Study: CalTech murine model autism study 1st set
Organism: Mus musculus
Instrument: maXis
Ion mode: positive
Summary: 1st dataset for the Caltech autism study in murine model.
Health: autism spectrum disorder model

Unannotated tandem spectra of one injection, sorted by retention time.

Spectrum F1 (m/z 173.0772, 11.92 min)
<peaks>
130.0599  7
154.1200  5
173.0792  100
</peaks>

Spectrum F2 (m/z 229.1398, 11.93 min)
<peaks>
120.9714  7
124.0781  11
145.9645  11
148.0938  7
176.1213  10
187.0641  8
187.1221  8
189.0589  6
212.1276  7
214.1136  6
229.1387  100
</peaks>

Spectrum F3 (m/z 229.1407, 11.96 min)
<peaks>
115.9474  13
130.9717  10
141.0885  11
148.0857  11
184.0532  8
204.9861  12
212.1326  11
229.1397  100
</peaks>

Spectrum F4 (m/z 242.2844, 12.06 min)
<peaks>
97.0740  6
161.9717  11
200.1182  6
201.1002  5
201.9636  5
223.0943  5
242.2851  100
</peaks>

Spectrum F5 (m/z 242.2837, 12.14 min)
<peaks>
140.9231  16
142.1555  22
160.0857  10
165.1598  10
200.0881  7
221.0075  11
242.2812  100
</peaks>

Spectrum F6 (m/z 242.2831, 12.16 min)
<peaks>
83.0851  9
179.9780  6
208.9300  7
218.8990  6
242.2851  100
</peaks>

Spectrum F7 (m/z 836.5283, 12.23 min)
<peaks>
145.0995  10
146.9818  13
167.9798  17
184.0718  55
185.9865  8
373.2110  13
558.2282  8
627.5292  9
649.5205  26
651.5353  85
652.5367  30
653.5503  43
654.5544  9
732.5424  7
832.5648  21
832.6387  12
833.5801  11
833.6393  8
834.4694  17
834.5399  12
834.6119  13
836.5190  100
</peaks>

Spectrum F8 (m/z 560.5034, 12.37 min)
<peaks>
87.0435  1
109.0641  1
113.0926  1
125.0729  1
195.1006  1
287.8221  1
327.3315  1
332.9607  1
371.0816  1
431.2446  1
461.0007  1
461.1316  1
476.3094  1
487.2603  1
517.3228  1
536.3550  1
553.0698  1
557.5080  2
558.1914  1
558.3194  1
558.4451  1
560.5027  100
</peaks>

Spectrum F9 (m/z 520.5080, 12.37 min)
<peaks>
117.9605  7
161.0688  4
192.0575  3
226.0386  3
237.0540  3
239.0827  3
252.2667  22
253.2648  3
264.2196  4
264.2667  100
265.2683  14
282.2761  12
283.2842  8
294.9300  3
352.8125  4
397.1539  5
455.1473  3
471.2860  3
474.2288  4
502.4972  9
517.3347  5
520.5110  84
</peaks>

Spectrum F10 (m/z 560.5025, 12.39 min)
<peaks>
126.0642  2
169.9868  1
214.0616  1
218.8920  2
255.1153  2
276.1917  2
281.0955  2
288.9085  2
293.1182  2
318.9957  2
333.1714  2
339.1346  2
341.1959  2
475.9435  1
476.3218  1
486.5193  2
491.2694  2
515.3203  1
524.2963  1
557.9846  1
558.3967  2
560.5033  100
</peaks>

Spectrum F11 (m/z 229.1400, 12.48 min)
<peaks>
119.9728  11
120.9724  9
124.0864  12
129.9701  10
141.9764  9
142.9933  18
145.9510  21
148.0896  8
163.9633  7
181.9721  8
186.9753  13
187.1092  8
189.1087  10
190.8997  10
211.1293  8
213.1126  10
229.1400  100
</peaks>

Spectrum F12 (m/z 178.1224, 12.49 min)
<peaks>
119.0443  18
135.9247  6
161.0689  14
178.1237  100
</peaks>

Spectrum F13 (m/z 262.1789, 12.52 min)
<peaks>
80.9447  9
115.9633  13
138.0924  12
147.0348  7
164.1057  11
170.9995  7
205.0428  6
205.1132  11
206.1215  6
209.1299  7
212.8777  9
216.1783  16
221.1583  8
233.9058  23
262.1817  100
</peaks>

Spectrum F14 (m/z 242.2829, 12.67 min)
<peaks>
80.9459  100
137.1327  62
179.9948  82
185.0948  82
185.8833  62
199.2187  65
</peaks>

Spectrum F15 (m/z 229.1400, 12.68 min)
<peaks>
90.9758  7
130.9690  6
145.9577  9
147.9491  10
149.0941  9
153.1642  7
162.9982  10
163.9676  6
165.9684  5
169.9846  6
173.0225  7
182.8025  10
184.8826  8
185.0286  8
186.9808  25
189.0836  10
204.9966  10
212.2392  6
229.1395  100
</peaks>

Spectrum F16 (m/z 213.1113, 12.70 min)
<peaks>
113.0164  9
129.9357  10
130.0861  100
132.0916  9
147.9445  6
153.1619  18
154.1750  12
154.9576  9
155.8405  4
172.0705  5
213.1134  99
</peaks>

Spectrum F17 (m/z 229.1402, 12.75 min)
<peaks>
90.9777  7
95.0856  6
105.0665  6
141.0622  7
147.0488  6
147.0868  5
148.0877  9
159.0939  7
159.9670  11
163.9667  12
168.9608  4
169.9887  10
186.9825  12
204.9901  5
205.9953  7
211.1277  9
212.0889  4
229.1409  100
</peaks>

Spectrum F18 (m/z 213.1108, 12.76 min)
<peaks>
100.0750  9
108.0764  7
128.1055  8
130.0850  100
130.1716  6
131.0917  7
131.9261  5
145.0434  7
152.0737  8
153.0946  7
154.0880  7
154.8767  6
170.1928  17
173.0736  4
180.0305  9
195.1366  8
213.1127  46
</peaks>

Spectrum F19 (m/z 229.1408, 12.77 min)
<peaks>
82.9329  3
93.0450  7
118.9693  7
119.9720  5
137.9809  5
145.0011  5
147.9500  5
149.0677  8
157.0154  5
162.9962  5
163.8008  3
163.9622  7
164.9660  6
169.9903  6
186.9799  6
188.0601  6
188.9060  5
189.0879  6
190.1147  3
229.1385  100
</peaks>

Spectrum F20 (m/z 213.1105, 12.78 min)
<peaks>
83.0843  3
109.1011  3
116.0673  9
130.0859  100
132.1225  7
153.0973  5
170.1919  34
188.9689  6
203.0232  6
213.1137  29
</peaks>

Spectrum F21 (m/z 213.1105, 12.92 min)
<peaks>
100.1079  7
127.0196  6
129.0494  9
130.0471  6
130.0845  100
145.0435  5
153.0883  8
170.1881  23
170.9295  10
173.0820  5
179.0966  6
195.1318  7
213.1116  57
</peaks>

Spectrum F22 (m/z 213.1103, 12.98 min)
<peaks>
84.0818  8
100.1079  7
123.1194  9
130.0863  100
131.0883  12
142.0565  9
170.1256  6
177.0826  11
213.1105  65
</peaks>

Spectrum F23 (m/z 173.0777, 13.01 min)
<peaks>
87.0423  7
101.0692  17
112.0740  9
145.0755  9
149.9373  9
173.0780  100
</peaks>

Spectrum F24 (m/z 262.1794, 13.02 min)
<peaks>
86.0588  3
122.0599  5
123.0730  7
134.9937  3
149.0548  8
154.0715  4
161.0899  5
165.1103  7
176.1142  9
179.1081  6
184.9731  4
206.1090  4
210.8793  4
223.1801  5
228.8919  9
237.9999  6
251.8796  7
251.9084  5
254.9124  3
262.1767  100
</peaks>

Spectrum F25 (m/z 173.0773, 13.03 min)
<peaks>
114.0552  8
131.9278  8
173.0767  100
</peaks>

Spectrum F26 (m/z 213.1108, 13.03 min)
<peaks>
111.0355  6
130.0576  6
130.0841  100
153.1649  10
170.0741  8
170.1902  16
171.1942  17
173.0933  11
195.1256  8
213.1109  47
</peaks>

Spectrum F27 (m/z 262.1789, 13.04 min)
<peaks>
122.0607  9
128.0604  5
139.0726  8
175.0981  6
176.9930  5
189.0861  7
195.8617  6
196.1012  9
205.1180  6
206.1142  7
212.8770  8
219.1122  5
220.1289  4
230.8740  7
237.9980  7
245.1468  7
251.9107  7
259.2368  4
262.1810  100
</peaks>

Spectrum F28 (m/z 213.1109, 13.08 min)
<peaks>
83.0844  21
130.0855  100
154.0564  7
165.1489  10
170.1931  11
173.0926  11
197.1102  10
213.1121  94
</peaks>

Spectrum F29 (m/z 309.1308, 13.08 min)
<peaks>
82.9399  8
90.9751  7
93.0326  8
142.8963  13
174.0136  11
195.0973  15
221.1696  8
237.1112  7
307.1622  21
309.1338  100
</peaks>

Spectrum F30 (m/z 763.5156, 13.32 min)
<peaks>
101.0704  100
102.0755  2
133.1006  3
184.0719  36
185.0722  4
341.3022  5
577.5156  2
627.5323  11
759.5810  4
760.5811  13
761.5789  3
763.5229  4
</peaks>

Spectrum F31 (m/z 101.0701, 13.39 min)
<peaks>
98.0097  11
101.0703  100
</peaks>

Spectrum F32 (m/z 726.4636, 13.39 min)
<peaks>
685.4365  100
686.4403  42
687.4418  10
</peaks>

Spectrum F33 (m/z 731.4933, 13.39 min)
<peaks>
125.0002  4
184.0726  100
185.0734  3
495.2752  3
496.3421  2
523.4786  3
551.3301  3
607.3887  3
669.4480  2
686.4399  45
687.3326  2
687.4442  72
688.4474  14
727.9758  3
728.5177  8
731.4866  17
</peaks>

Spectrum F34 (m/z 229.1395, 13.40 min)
<peaks>
119.9734  12
127.0797  7
136.8671  4
158.9553  6
159.9682  6
163.9650  17
169.9800  8
186.9805  9
204.9948  6
212.1251  10
213.0089  9
229.1419  100
</peaks>

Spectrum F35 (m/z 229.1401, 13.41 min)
<peaks>
94.0638  9
95.0869  10
118.9625  8
119.9679  14
142.9918  9
145.9562  5
163.9621  13
169.9857  14
173.0711  6
181.9776  18
184.8857  6
185.1152  10
186.9771  12
188.1231  12
192.1334  8
194.1807  13
201.9693  6
211.1261  7
213.1419  5
229.1408  100
</peaks>

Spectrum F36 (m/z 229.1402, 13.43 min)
<peaks>
127.0514  8
148.0977  8
150.0650  8
165.9610  6
175.0312  8
186.9364  8
186.9783  8
187.0942  9
188.9864  9
201.1370  5
211.1311  13
211.1682  4
226.9625  3
229.1390  100
</peaks>

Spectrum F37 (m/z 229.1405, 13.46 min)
<peaks>
103.9607  5
160.9515  8
161.1061  8
188.0991  3
229.1394  100
</peaks>

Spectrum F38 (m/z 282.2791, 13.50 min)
<peaks>
80.9478  7
96.9213  9
123.1087  11
125.1257  6
128.1046  8
149.0872  8
181.0462  7
192.8768  7
195.1002  9
196.0985  10
198.8633  6
210.8833  8
216.9313  15
223.2454  10
240.2679  8
241.8846  8
243.8950  9
249.9096  9
256.8806  8
261.8945  10
279.8996  11
282.2807  100
</peaks>

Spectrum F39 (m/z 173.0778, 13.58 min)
<peaks>
87.0444  10
131.9267  8
148.0846  21
149.9428  12
159.0902  12
173.0768  100
</peaks>

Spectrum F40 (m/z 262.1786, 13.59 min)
<peaks>
119.0766  2
120.9816  3
135.0792  5
165.1104  4
176.1052  3
187.1197  4
189.0897  4
192.1391  4
193.1050  7
220.8427  4
246.1568  4
258.8931  3
262.1808  100
</peaks>

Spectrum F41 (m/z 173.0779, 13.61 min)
<peaks>
90.9723  7
104.0972  7
113.0345  6
114.0569  12
128.0484  6
131.0787  9
131.0964  11
157.0608  6
169.9381  5
173.0786  100
</peaks>

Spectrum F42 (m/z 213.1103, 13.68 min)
<peaks>
97.1024  10
111.1196  6
114.1304  6
129.9985  10
130.0853  100
130.9170  4
131.0848  12
139.0166  9
170.1815  8
177.0127  7
195.1311  7
198.1198  7
213.1140  94
</peaks>

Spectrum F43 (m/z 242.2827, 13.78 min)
<peaks>
120.0548  7
122.0622  4
123.1140  5
133.0846  6
154.9756  4
176.9870  5
179.9854  7
190.1001  7
223.0966  4
242.2847  100
</peaks>

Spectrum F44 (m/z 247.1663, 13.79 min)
<peaks>
80.9473  24
117.9753  12
124.0867  100
125.0870  12
134.9988  13
165.1092  12
171.8504  19
194.9948  9
205.1692  10
206.1500  16
222.9941  18
233.1405  12
</peaks>

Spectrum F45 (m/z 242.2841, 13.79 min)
<peaks>
184.8875  9
242.2813  100
</peaks>

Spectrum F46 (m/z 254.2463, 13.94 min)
<peaks>
80.9485  24
81.0713  15
172.0967  10
212.2301  11
254.2501  100
</peaks>

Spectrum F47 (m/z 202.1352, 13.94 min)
<peaks>
120.0573  100
133.9718  9
154.9453  7
167.0996  8
177.9812  9
185.1192  12
197.9958  8
</peaks>

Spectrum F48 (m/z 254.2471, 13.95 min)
<peaks>
80.9471  100
82.9435  38
83.0862  55
101.0632  35
114.0533  31
179.1515  42
191.1065  31
202.8949  25
212.1204  27
212.2364  43
213.2408  30
220.0070  35
228.0240  31
229.9524  27
247.9659  23
</peaks>

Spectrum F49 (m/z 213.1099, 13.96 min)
<peaks>
130.0868  100
131.0923  5
134.9691  5
170.1890  10
172.0827  9
213.1110  63
</peaks>

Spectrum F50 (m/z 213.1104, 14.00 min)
<peaks>
97.0999  11
130.0851  95
135.0567  7
136.0469  11
170.1949  8
195.1295  7
213.1123  100
</peaks>

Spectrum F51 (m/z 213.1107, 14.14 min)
<peaks>
98.1036  6
110.0999  9
111.0389  4
130.0856  100
134.0683  11
151.9353  5
163.1073  5
170.1935  21
173.1747  6
194.9486  5
198.1271  4
213.1092  39
</peaks>

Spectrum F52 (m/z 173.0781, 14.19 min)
<peaks>
148.9773  5
173.0769  100
</peaks>

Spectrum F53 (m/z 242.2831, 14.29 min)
<peaks>
85.0977  3
158.9535  3
182.9627  6
202.1470  4
209.1093  3
242.2850  100
</peaks>

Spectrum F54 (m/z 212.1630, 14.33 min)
<peaks>
82.9462  6
130.0854  100
150.9814  9
153.1492  5
154.0522  4
170.1879  15
171.1939  6
171.9613  5
175.8812  4
180.0026  12
188.0835  6
212.1603  80
</peaks>

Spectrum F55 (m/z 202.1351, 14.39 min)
<peaks>
80.9459  8
120.0335  12
120.0559  100
122.0502  22
133.9672  11
133.9886  6
135.0006  6
141.1629  21
161.1003  10
161.9677  12
177.9774  9
179.9812  12
197.9931  11
</peaks>

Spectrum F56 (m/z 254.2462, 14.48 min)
<peaks>
80.9475  7
85.9423  9
111.1113  24
114.0898  8
123.0477  11
125.1265  5
128.1406  8
148.0978  7
163.1004  8
172.0921  12
194.1989  10
195.0946  7
195.2022  7
212.1975  15
212.2363  41
213.1377  12
254.2491  100
</peaks>

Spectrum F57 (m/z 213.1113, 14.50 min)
<peaks>
120.0226  5
129.0461  8
130.0557  11
130.0854  100
131.0931  9
153.1628  7
170.1926  12
184.0851  10
189.9985  6
198.1038  10
213.1125  94
</peaks>

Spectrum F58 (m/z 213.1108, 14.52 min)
<peaks>
130.0847  61
132.0853  8
146.0393  5
153.1522  5
154.0941  3
162.9929  8
170.1907  8
173.0729  3
173.0945  4
188.1249  7
213.1116  100
</peaks>

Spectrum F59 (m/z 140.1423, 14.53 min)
<peaks>
82.9426  27
113.1031  11
126.9647  5
140.1425  100
</peaks>

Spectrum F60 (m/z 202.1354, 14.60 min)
<peaks>
82.9418  5
120.0565  94
121.0554  11
129.0635  8
132.9586  6
133.9747  10
135.9880  4
145.9854  5
155.9688  5
162.9068  5
163.0950  8
177.9565  7
202.1349  100
</peaks>
